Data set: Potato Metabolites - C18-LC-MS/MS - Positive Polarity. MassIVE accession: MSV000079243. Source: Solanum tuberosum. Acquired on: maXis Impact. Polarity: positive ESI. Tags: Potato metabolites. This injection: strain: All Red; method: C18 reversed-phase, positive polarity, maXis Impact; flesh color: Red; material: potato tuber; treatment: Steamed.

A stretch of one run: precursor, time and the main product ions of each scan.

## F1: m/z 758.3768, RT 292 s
+, ≤ 10 % | 86.0955,120.0797,147.0452,163.0427,212.1487,288.2037,386.2521,440.2603,489.2350
++, 10–30 % | 136.0747,175.1182,201.1228,228.1065,229.1161,271.0593,279.0984,287.0529,341.1904,368.2307,385.2566,411.2625,439.2546,557.3214,671.3469,693.3154,702.8374
+++, 30–70 % | 183.1488,199.1089,211.1433,326.1710,340.1872,556.3223,701.8329,702.3353
++++, > 70 % | 227.1030,758.3747

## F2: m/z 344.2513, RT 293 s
+, ≤ 10 % | 87.0999,110.0704,132.0989,167.1486,211.1429,214.1586,222.1110,232.1689
++, 10–30 % | 186.1668,213.1576,231.1678
+++, 30–70 % | 86.0958
++++, > 70 % | 185.1631

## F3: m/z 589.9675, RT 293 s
++, 10–30 % | 86.0952,112.0861,137.0759,147.0427,165.0587,167.1198,171.1462,182.0811,187.1060,198.1214,201.1229,217.1333,239.1485,251.0964,253.1632,256.1720,270.1883,271.1777,272.1240,287.2121,336.1208,355.2386,372.7198,398.2888,402.2164,408.7092,409.2098,419.2376,427.2213,435.7207,436.2180,476.2452,518.3042,576.2636
+++, 30–70 % | 129.1007
++++, > 70 % | 136.0740

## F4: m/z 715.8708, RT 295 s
+, ≤ 10 % | 678.3715
++, 10–30 % | 86.0956,87.0573,129.0648,129.0978,144.0750,147.0437,147.0728,158.1362,183.1476,189.0922,197.1264,226.0801,228.1326,231.0955,297.1142,299.1659,300.1252,300.1639,311.1669,313.1464,314.1396,356.1885,379.1910,382.2020,397.2016,399.2264,508.2333,677.3605,707.3641,707.8676,715.8669
+++, 30–70 % | 172.0688,185.1259,243.1055
++++, > 70 % | 157.1316

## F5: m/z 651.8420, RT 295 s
++, 10–30 % | 110.0693,120.0785,136.0736,144.0749,158.1342,183.1495,184.0685,186.1221,189.0944,197.1000,198.0831,215.1115,226.0797,229.0914,241.0870,271.0585,297.1139,299.1660,300.1638,311.1677,312.1222,313.1480,314.1408,328.1578,329.1585,339.1634,356.1876,382.2017,402.2371,549.3063
+++, 30–70 % | 86.0964,129.1013,172.0697,185.1250,243.1064
++++, > 70 % | 157.1320

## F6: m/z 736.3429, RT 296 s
++, 10–30 % | 130.0952,187.0660,197.1255,200.1381,211.1050,244.0928,256.1225,346.0840,350.2115,401.1917,476.1944,508.2286,559.7755,560.2811,623.3071,623.7997,679.8490,727.4277,736.3364
+++, 30–70 % | 86.0961,129.0993,183.1091,185.1252,228.1340,229.1182,233.1562,261.1588,271.0558,300.1518,363.1040,517.2300,555.3524,573.7733
++++, > 70 % | 136.0730,157.1307,201.1221

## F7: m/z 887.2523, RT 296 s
+, ≤ 10 % | 434.1117,726.2022,887.2509
++, 10–30 % | 272.0612,433.1080,725.1995
++++, > 70 % | 271.0590

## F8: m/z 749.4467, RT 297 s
+, ≤ 10 % | 130.1048,141.1004,197.1632,200.0999,242.1862,247.1414,275.1352,328.1064,337.1894,374.2794,378.1786,401.2130,446.2077,488.2479,537.3356,620.3617,731.4269,732.4227
++, 10–30 % | 136.0739,169.1012,215.1184,271.0581,293.1659,405.2432,505.2675,536.3352,600.3382,619.3531
+++, 30–70 % | 373.2760,377.1773,618.3540
++++, > 70 % | 129.1002,186.1220,214.1161,292.1619,749.4481

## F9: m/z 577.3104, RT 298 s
+, ≤ 10 % | 130.1018,183.1096,246.1410,440.2055,553.2849
++, 10–30 % | 84.0791,86.0949,120.0782,130.0466,147.0731,183.1449,200.1357,205.0940,207.1079,213.1555,215.0978,222.1187,226.1137,244.1238,276.1656,284.1182,302.1275,313.1443,326.1650,341.1377,358.1647,404.2199,456.2723,485.2260,491.2515,502.2866,571.3144
+++, 30–70 % | 185.1616,187.1042,570.3121
++++, > 70 % | 129.0999

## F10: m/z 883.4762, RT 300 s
+, ≤ 10 % | 272.0601
++, 10–30 % | 433.1069,725.1959
++++, > 70 % | 271.0573

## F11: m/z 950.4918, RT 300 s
+, ≤ 10 % | 173.0896,185.0872,238.1196,287.1365,289.0695,323.1067,374.2351,453.2081,464.1196,471.2187,488.2272,601.3658,756.2108,785.2293,807.9293
++, 10–30 % | 177.0521,197.0897,215.0991,268.1252,272.0600,286.1349,302.0698,369.1729,387.1808,433.1061,452.2065,463.1196,583.3028,584.3028,755.2031,917.2548,918.2610
+++, 30–70 % | 470.2177,950.4932
++++, > 70 % | 271.0557,301.0664

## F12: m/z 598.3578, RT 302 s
+++, 30–70 % | 86.0966,87.0981,112.0847,120.0801,136.0742,141.1041,157.0990,169.0968,169.1324,181.0972,183.1483,184.1068,185.1009,195.0751,197.1260,200.1456,209.0918,227.1813,244.1313,249.1136,268.1695,272.0587,285.1576,376.1876,428.7365,450.7582,486.2559,486.7603,487.2622,503.2900,563.3369,595.0601,595.5624,598.3554
++++, > 70 % | 129.1022,271.0578
